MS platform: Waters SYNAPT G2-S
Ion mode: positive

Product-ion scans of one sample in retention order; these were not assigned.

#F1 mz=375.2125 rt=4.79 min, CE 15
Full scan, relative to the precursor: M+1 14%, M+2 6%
100.078 [32]
191.067 [35]
218.970 [31]
221.200 [25]
227.206 [80]
254.939 [28]
267.986 [32]
268.302 [49]
268.999 [46]
274.141 [32]
289.197 [54]
290.080 [28]
298.172 [23]
301.112 [23]
304.175 [37]
310.215 [23]
316.826 [43]
325.979 [40]
326.968 [22]
341.020 [57]
350.195 [29]
361.127 [100]

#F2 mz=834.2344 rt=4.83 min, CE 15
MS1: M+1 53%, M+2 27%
147.067 [29]
148.064 [9]
149.044 [12]
149.062 [10]
207.033 [22]
209.033 [15]
221.084 [47]
222.085 [34]
223.084 [21]
266.998 [26]
267.997 [12]
268.994 [11]
269.010 [8]
281.050 [78]
282.050 [51]
283.048 [42]
326.963 [15]
326.970 [8]
328.962 [10]
341.013 [20]
341.019 [12]
342.018 [11]
343.016 [10]
355.069 [100]
356.071 [85]
357.067 [59]
357.079 [8]
415.031 [12]
416.033 [7]
429.085 [19]
430.093 [9]
454.077 [8]
505.107 [10]
625.472 [8]
834.222 [24]
834.243 [15]

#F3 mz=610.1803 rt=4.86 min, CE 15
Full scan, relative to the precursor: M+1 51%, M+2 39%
147.065 [20]
148.066 [7]
149.047 [6]
207.030 [13]
221.084 [44]
222.081 [8]
222.087 [10]
223.009 [5]
223.082 [15]
250.969 [8]
265.017 [6]
266.998 [100]
267.999 [17]
268.996 [14]
281.050 [47]
281.056 [15]
282.044 [6]
282.052 [15]
283.039 [5]
283.051 [17]
299.072 [6]
326.965 [17]
328.955 [5]
355.069 [100]
356.068 [31]
357.062 [12]
357.073 [10]
358.062 [5]
359.061 [6]
400.982 [26]
401.979 [4]
402.983 [5]
442.285 [5]
489.043 [6]
540.231 [5]
610.183 [18]

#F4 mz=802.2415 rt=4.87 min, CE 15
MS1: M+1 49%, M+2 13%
112.896 [41]
154.120 [54]
157.095 [39]
184.072 [46]
219.175 [31]
227.202 [28]
237.190 [21]
253.241 [23]
318.722 [63]
354.091 [100]
411.923 [55]
434.109 [44]
436.147 [28]
446.223 [55]
470.160 [69]
505.351 [32]
518.335 [30]
531.433 [49]
534.253 [55]
556.300 [58]
562.336 [42]
602.337 [52]
627.642 [31]
660.325 [96]
677.441 [24]
684.271 [56]
706.308 [42]
730.654 [37]
732.533 [27]
737.022 [23]
738.631 [62]
743.596 [32]
750.919 [58]
760.405 [31]
774.651 [44]
799.951 [51]

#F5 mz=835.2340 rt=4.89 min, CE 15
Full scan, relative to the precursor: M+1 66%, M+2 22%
147.066 [26]
149.047 [21]
173.880 [13]
221.083 [41]
222.085 [23]
223.081 [30]
266.993 [21]
267.002 [17]
267.997 [15]
281.050 [62]
282.052 [45]
283.048 [49]
324.987 [13]
328.962 [15]
341.018 [30]
343.018 [46]
344.012 [13]
355.070 [100]
356.064 [22]
356.071 [60]
357.063 [57]
357.075 [16]
358.064 [27]
359.073 [22]
402.980 [13]
410.435 [15]
415.036 [19]
430.058 [13]
432.089 [16]
466.282 [12]
521.797 [19]
674.002 [12]
742.017 [13]
799.236 [15]
826.343 [13]
835.229 [25]

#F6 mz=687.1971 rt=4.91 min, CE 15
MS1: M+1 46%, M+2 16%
147.065 [18]
147.070 [11]
160.907 [10]
162.993 [11]
207.029 [51]
207.035 [32]
208.031 [39]
209.028 [12]
221.085 [35]
222.081 [32]
223.081 [34]
226.037 [14]
250.967 [20]
266.996 [19]
267.002 [17]
267.996 [16]
268.991 [26]
281.045 [19]
284.049 [10]
341.015 [44]
341.024 [14]
342.019 [72]
343.015 [100]
343.031 [16]
344.020 [18]
345.015 [31]
346.010 [14]
355.066 [17]
356.069 [16]
357.068 [32]
361.026 [14]
429.092 [21]
430.087 [39]
431.084 [70]
432.085 [38]
687.196 [34]

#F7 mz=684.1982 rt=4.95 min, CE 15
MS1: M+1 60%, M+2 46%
147.065 [27]
207.032 [48]
208.027 [7]
208.035 [7]
221.084 [45]
222.087 [6]
225.043 [4]
250.966 [6]
266.998 [28]
267.007 [4]
267.999 [13]
268.995 [4]
281.050 [32]
282.052 [13]
283.050 [10]
324.985 [13]
326.967 [7]
341.016 [100]
342.017 [45]
343.014 [19]
344.019 [6]
355.068 [47]
356.071 [13]
359.027 [6]
360.022 [4]
400.983 [27]
401.984 [5]
402.977 [3]
429.086 [55]
430.088 [26]
431.082 [15]
434.695 [4]
474.996 [4]
530.406 [3]
532.199 [4]
684.196 [18]

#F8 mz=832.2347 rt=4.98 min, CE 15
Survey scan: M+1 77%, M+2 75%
147.066 [14]
148.069 [3]
149.047 [6]
207.032 [18]
208.032 [6]
221.084 [41]
222.085 [8]
222.089 [4]
223.080 [3]
239.096 [4]
265.021 [4]
266.997 [25]
268.997 [4]
281.050 [57]
282.049 [11]
283.048 [5]
299.059 [5]
301.059 [3]
326.966 [9]
341.009 [4]
341.018 [18]
342.017 [8]
343.006 [3]
355.068 [100]
356.070 [37]
357.060 [8]
357.068 [17]
400.981 [4]
415.034 [12]
416.038 [3]
429.090 [13]
503.107 [5]
503.117 [3]
504.103 [3]
832.229 [10]
832.242 [6]

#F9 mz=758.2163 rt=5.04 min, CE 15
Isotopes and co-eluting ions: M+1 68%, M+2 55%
147.066 [27]
148.065 [4]
149.042 [3]
149.046 [7]
207.033 [20]
208.032 [3]
209.029 [4]
221.085 [27]
222.086 [6]
223.080 [3]
266.999 [14]
281.050 [100]
282.050 [23]
282.056 [9]
283.048 [13]
285.009 [3]
299.063 [5]
324.986 [3]
326.964 [12]
327.970 [3]
341.016 [44]
342.015 [11]
342.025 [6]
343.005 [3]
343.013 [8]
355.069 [13]
356.067 [3]
415.034 [19]
429.086 [19]
430.086 [5]
431.091 [3]
503.101 [10]
503.116 [4]
504.100 [4]
505.105 [3]
758.219 [14]

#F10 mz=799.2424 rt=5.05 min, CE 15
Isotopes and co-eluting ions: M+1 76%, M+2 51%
112.898 [61]
149.046 [63]
155.905 [96]
179.889 [74]
184.071 [53]
206.113 [56]
228.156 [39]
246.021 [73]
286.772 [34]
374.822 [49]
408.792 [100]
415.030 [34]
466.034 [73]
471.554 [34]
472.740 [36]
476.416 [36]
504.100 [43]
506.065 [93]
511.412 [34]
552.498 [66]
560.891 [36]
610.597 [40]
633.397 [47]
642.629 [63]
653.352 [39]
654.514 [43]
655.414 [41]
660.190 [53]
701.830 [41]
710.660 [54]
735.770 [64]
772.633 [40]
775.908 [54]
777.674 [59]
782.551 [35]
795.000 [79]

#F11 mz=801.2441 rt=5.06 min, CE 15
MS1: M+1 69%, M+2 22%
124.997 [37]
184.076 [49]
185.078 [29]
206.819 [49]
249.079 [42]
301.713 [33]
308.789 [64]
339.195 [86]
353.308 [60]
376.977 [77]
431.227 [27]
431.907 [33]
434.820 [35]
455.053 [42]
460.829 [29]
464.024 [37]
470.902 [90]
517.136 [50]
521.998 [37]
558.947 [33]
563.555 [27]
568.130 [100]
574.034 [30]
618.081 [34]
619.206 [27]
621.637 [63]
653.218 [27]
664.268 [32]
684.575 [37]
735.802 [30]
750.471 [87]
772.648 [30]
773.634 [32]
775.774 [35]
786.635 [32]
799.603 [38]

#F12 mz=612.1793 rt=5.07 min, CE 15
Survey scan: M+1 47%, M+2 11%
137.087 [15]
147.065 [28]
149.060 [23]
208.034 [18]
215.117 [14]
221.083 [43]
223.078 [17]
266.992 [22]
266.998 [98]
267.998 [74]
268.976 [18]
268.995 [32]
272.066 [18]
280.835 [18]
282.051 [20]
283.048 [28]
283.260 [13]
285.047 [12]
326.967 [22]
355.067 [83]
356.068 [100]
356.075 [32]
357.067 [64]
358.069 [14]
366.298 [15]
386.946 [14]
387.045 [14]
401.982 [17]
402.969 [16]
402.979 [17]
447.326 [23]
474.249 [15]
512.591 [24]
533.331 [17]
597.393 [15]
597.554 [17]

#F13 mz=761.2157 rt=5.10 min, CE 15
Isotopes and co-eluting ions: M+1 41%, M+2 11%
147.065 [22]
148.068 [16]
149.063 [12]
184.076 [10]
206.053 [11]
207.031 [9]
208.033 [12]
221.082 [11]
223.068 [10]
223.081 [12]
281.050 [100]
282.051 [60]
283.048 [82]
284.047 [18]
284.057 [12]
297.135 [9]
326.966 [25]
326.981 [9]
327.966 [10]
328.965 [16]
341.019 [28]
342.018 [17]
343.011 [19]
343.021 [9]
344.013 [12]
345.013 [13]
355.063 [11]
356.071 [10]
357.064 [29]
359.063 [11]
417.035 [13]
430.084 [20]
431.096 [11]
465.926 [40]
505.098 [9]
505.110 [11]

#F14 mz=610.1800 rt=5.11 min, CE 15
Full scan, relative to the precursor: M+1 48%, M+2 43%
147.063 [22]
149.044 [10]
207.033 [9]
221.084 [63]
222.087 [7]
223.079 [14]
238.299 [5]
238.738 [5]
266.999 [65]
267.996 [18]
281.051 [53]
283.046 [5]
283.263 [14]
299.061 [4]
310.308 [5]
326.966 [9]
327.974 [8]
330.959 [6]
355.068 [100]
356.069 [59]
357.066 [16]
357.074 [8]
400.985 [32]
401.982 [5]
402.979 [4]
416.045 [5]
463.751 [6]
494.828 [9]
524.730 [6]
571.719 [5]
573.417 [16]
577.125 [5]
580.128 [9]
600.222 [10]
608.432 [7]
610.177 [15]

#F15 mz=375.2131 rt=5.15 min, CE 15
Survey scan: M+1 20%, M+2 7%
105.031 [29]
119.085 [56]
151.098 [38]
183.044 [29]
192.102 [48]
200.086 [26]
210.036 [58]
220.154 [39]
253.960 [27]
267.997 [59]
268.998 [62]
282.749 [23]
292.202 [100]
295.201 [38]
303.270 [24]
325.985 [67]
326.937 [29]
340.030 [33]
356.069 [24]
375.210 [36]

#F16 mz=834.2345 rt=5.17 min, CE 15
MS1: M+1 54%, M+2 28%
147.065 [9]
148.067 [6]
149.046 [16]
207.031 [16]
221.085 [46]
222.086 [17]
223.085 [8]
266.999 [32]
269.003 [8]
281.050 [73]
282.042 [7]
282.052 [31]
283.047 [26]
284.044 [12]
328.960 [10]
341.015 [21]
342.017 [10]
342.025 [6]
355.069 [100]
355.399 [6]
356.066 [30]
356.075 [21]
357.066 [59]
358.069 [8]
359.064 [7]
400.977 [9]
415.036 [11]
416.034 [12]
430.085 [9]
516.813 [9]
527.018 [6]
533.304 [15]
552.581 [7]
629.381 [6]
817.430 [7]
834.234 [32]

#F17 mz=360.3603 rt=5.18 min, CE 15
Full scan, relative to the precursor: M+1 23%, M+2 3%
114.894 [4]
117.067 [3]
119.084 [15]
121.028 [4]
124.062 [7]
134.890 [7]
141.066 [4]
147.121 [7]
149.025 [3]
151.194 [8]
152.057 [4]
155.131 [5]
176.879 [4]
199.853 [6]
207.823 [3]
242.287 [7]
252.233 [6]
268.304 [31]
268.818 [2]
269.303 [3]
284.971 [2]
285.153 [4]
299.231 [7]
314.244 [8]
328.980 [5]
332.916 [2]
333.020 [4]
360.360 [100]

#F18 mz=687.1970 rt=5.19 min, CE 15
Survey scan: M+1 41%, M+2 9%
147.067 [21]
148.066 [26]
169.052 [14]
207.032 [29]
209.028 [50]
221.084 [60]
222.081 [26]
222.085 [15]
223.081 [27]
267.001 [17]
268.992 [14]
269.001 [13]
281.050 [21]
283.046 [16]
325.983 [20]
334.201 [15]
341.017 [84]
342.006 [12]
342.018 [53]
343.007 [38]
343.014 [100]
344.018 [36]
345.015 [18]
355.069 [20]
356.069 [17]
357.065 [60]
402.990 [14]
429.090 [24]
430.085 [14]
431.081 [68]
431.095 [22]
432.087 [54]
455.518 [16]
583.332 [12]
687.191 [46]
687.207 [12]

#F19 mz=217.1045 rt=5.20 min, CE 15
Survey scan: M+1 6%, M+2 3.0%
124.041 [31]
133.081 [87]
136.931 [100]
148.109 [87]
150.035 [44]
156.876 [62]
163.129 [35]
164.105 [71]
188.079 [40]
197.957 [40]
200.090 [91]
217.106 [62]

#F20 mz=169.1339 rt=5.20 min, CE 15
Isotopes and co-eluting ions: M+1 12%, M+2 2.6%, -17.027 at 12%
116.060 [38]
118.497 [100]
145.076 [38]
152.063 [73]

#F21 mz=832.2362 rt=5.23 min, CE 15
147.065 [12]
149.045 [4]
207.033 [19]
208.033 [5]
221.084 [38]
222.081 [3]
222.086 [3]
266.998 [27]
268.991 [4]
281.050 [57]
282.047 [9]
282.056 [7]
283.046 [6]
326.966 [13]
327.968 [4]
339.039 [4]
341.015 [23]
341.024 [10]
342.018 [15]
343.013 [3]
355.068 [100]
356.065 [13]
356.074 [19]
357.067 [13]
400.867 [5]
400.979 [6]
400.987 [5]
401.981 [4]
415.039 [7]
416.034 [6]
429.086 [8]
430.088 [5]
503.097 [3]
503.105 [9]
832.227 [4]
832.246 [15]

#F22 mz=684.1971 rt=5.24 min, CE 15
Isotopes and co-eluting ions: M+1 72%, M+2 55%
147.066 [25]
149.046 [5]
207.027 [5]
207.034 [28]
208.031 [8]
209.028 [7]
221.085 [52]
222.086 [7]
223.084 [6]
225.044 [8]
244.294 [4]
251.968 [4]
266.998 [28]
267.997 [7]
268.999 [10]
281.050 [24]
282.052 [11]
283.046 [7]
290.833 [3]
295.103 [4]
322.934 [4]
324.986 [18]
325.986 [4]
341.017 [100]
342.017 [35]
343.016 [16]
355.068 [39]
356.071 [7]
357.066 [7]
400.984 [18]
429.087 [52]
430.087 [27]
431.084 [14]
432.085 [3]
451.109 [4]
684.195 [23]

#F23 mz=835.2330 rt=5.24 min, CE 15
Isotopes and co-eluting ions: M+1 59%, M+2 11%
147.064 [23]
148.065 [8]
207.032 [12]
221.084 [51]
222.086 [25]
223.078 [14]
225.040 [14]
236.145 [8]
267.995 [10]
268.992 [8]
268.999 [11]
281.050 [100]
283.043 [23]
283.053 [37]
284.047 [14]
300.060 [9]
326.967 [16]
341.015 [16]
342.019 [27]
343.018 [19]
344.008 [17]
355.069 [81]
356.070 [73]
357.063 [27]
357.069 [60]
358.067 [16]
360.066 [9]
402.984 [11]
403.978 [8]
415.030 [14]
417.267 [8]
418.032 [8]
459.033 [9]
717.791 [12]
799.053 [8]
835.225 [26]

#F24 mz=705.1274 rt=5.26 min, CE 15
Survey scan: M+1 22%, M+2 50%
112.896 [32]
120.995 [26]
125.097 [26]
133.086 [37]
151.110 [58]
176.878 [32]
226.048 [54]
227.203 [37]
254.249 [39]
275.276 [49]
341.246 [26]
355.178 [22]
357.409 [24]
379.731 [82]
396.811 [51]
411.826 [37]
414.763 [39]
451.761 [32]
460.320 [25]
514.783 [22]
518.853 [51]
543.424 [22]
547.754 [43]
548.601 [30]
553.854 [62]
565.847 [29]
568.870 [28]
576.196 [71]
595.533 [64]
618.614 [100]
638.901 [24]
639.244 [30]
667.081 [34]
687.193 [24]
689.295 [42]
691.142 [51]

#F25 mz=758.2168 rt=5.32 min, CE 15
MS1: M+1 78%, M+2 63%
147.065 [28]
149.045 [8]
207.032 [20]
221.085 [44]
222.085 [7]
223.075 [3]
226.044 [3]
265.020 [5]
267.002 [18]
268.995 [3]
281.050 [100]
282.051 [32]
283.049 [16]
295.104 [4]
299.059 [7]
326.965 [14]
328.964 [4]
341.018 [55]
342.015 [13]
343.017 [8]
344.011 [4]
344.022 [3]
355.069 [18]
356.067 [7]
357.070 [4]
415.033 [18]
416.027 [4]
416.036 [6]
417.037 [5]
429.087 [21]
430.087 [10]
431.084 [7]
503.105 [16]
504.106 [7]
505.102 [4]
758.212 [14]

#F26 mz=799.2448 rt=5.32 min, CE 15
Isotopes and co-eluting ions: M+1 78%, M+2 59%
123.116 [26]
155.092 [36]
162.110 [55]
184.073 [42]
199.026 [25]
254.782 [27]
294.225 [30]
299.718 [27]
334.120 [33]
343.898 [58]
356.061 [27]
373.876 [29]
397.734 [41]
402.844 [32]
403.921 [81]
436.367 [30]
459.199 [25]
510.462 [81]
553.754 [43]
599.701 [29]
625.696 [42]
633.081 [31]
661.854 [51]
661.888 [28]
687.214 [25]
697.300 [26]
712.351 [30]
724.471 [32]
729.652 [59]
733.381 [31]
743.287 [26]
748.151 [37]
752.963 [100]
755.634 [41]
764.401 [31]
781.159 [37]

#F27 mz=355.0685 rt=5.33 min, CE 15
101.096 [14]
103.075 [27]
110.085 [16]
123.120 [13]
144.085 [17]
154.909 [17]
162.973 [20]
177.132 [19]
184.977 [28]
198.175 [20]
205.094 [29]
207.097 [16]
218.859 [13]
222.939 [22]
229.036 [14]
247.159 [13]
250.968 [79]
266.997 [100]
267.968 [13]
268.004 [37]
268.987 [25]
283.963 [16]
286.081 [15]
294.192 [13]
296.923 [18]
312.171 [34]
324.985 [49]
325.198 [25]
325.972 [9]
325.977 [25]
326.974 [25]
327.004 [13]

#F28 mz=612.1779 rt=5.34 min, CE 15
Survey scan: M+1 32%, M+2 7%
147.065 [34]
148.069 [17]
186.133 [15]
207.033 [15]
221.081 [16]
222.087 [22]
226.254 [19]
227.199 [24]
232.815 [16]
241.092 [21]
254.827 [15]
267.000 [46]
267.997 [46]
268.995 [77]
281.051 [44]
283.048 [32]
289.777 [14]
355.070 [88]
356.071 [44]
357.058 [18]
357.069 [100]
357.077 [42]
358.065 [42]
360.063 [14]
377.099 [18]
388.941 [15]
394.307 [23]
400.984 [37]
401.987 [18]
402.971 [14]
416.020 [17]
444.180 [15]
473.327 [14]
545.670 [20]
568.309 [16]
612.169 [15]

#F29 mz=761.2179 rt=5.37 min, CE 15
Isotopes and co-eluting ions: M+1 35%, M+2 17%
147.065 [37]
148.065 [15]
207.034 [17]
209.031 [15]
221.085 [17]
222.083 [14]
222.090 [14]
223.087 [14]
225.050 [13]
238.762 [13]
267.002 [17]
269.000 [15]
281.049 [93]
281.057 [25]
282.051 [81]
283.048 [100]
284.047 [20]
326.963 [17]
326.983 [23]
328.961 [27]
341.019 [56]
342.020 [36]
343.015 [36]
355.071 [26]
356.068 [18]
356.075 [14]
357.067 [23]
415.026 [12]
416.040 [19]
417.030 [19]
417.040 [13]
418.035 [15]
430.089 [26]
476.990 [18]
505.106 [21]
761.215 [15]

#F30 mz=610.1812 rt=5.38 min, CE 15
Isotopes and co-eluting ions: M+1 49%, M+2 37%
133.086 [3]
147.067 [8]
149.047 [3]
207.032 [15]
221.086 [27]
222.088 [8]
250.967 [4]
250.973 [5]
260.792 [3]
265.018 [6]
266.998 [38]
267.997 [16]
268.011 [3]
268.982 [3]
268.995 [6]
281.050 [26]
282.050 [11]
283.051 [4]
311.298 [3]
326.964 [8]
341.017 [6]
355.069 [100]
355.190 [3]
355.886 [4]
356.067 [16]
357.059 [3]
357.066 [9]
368.779 [3]
384.955 [4]
400.982 [3]
402.979 [4]
415.029 [4]
415.043 [3]
467.779 [4]
537.659 [3]
610.180 [11]
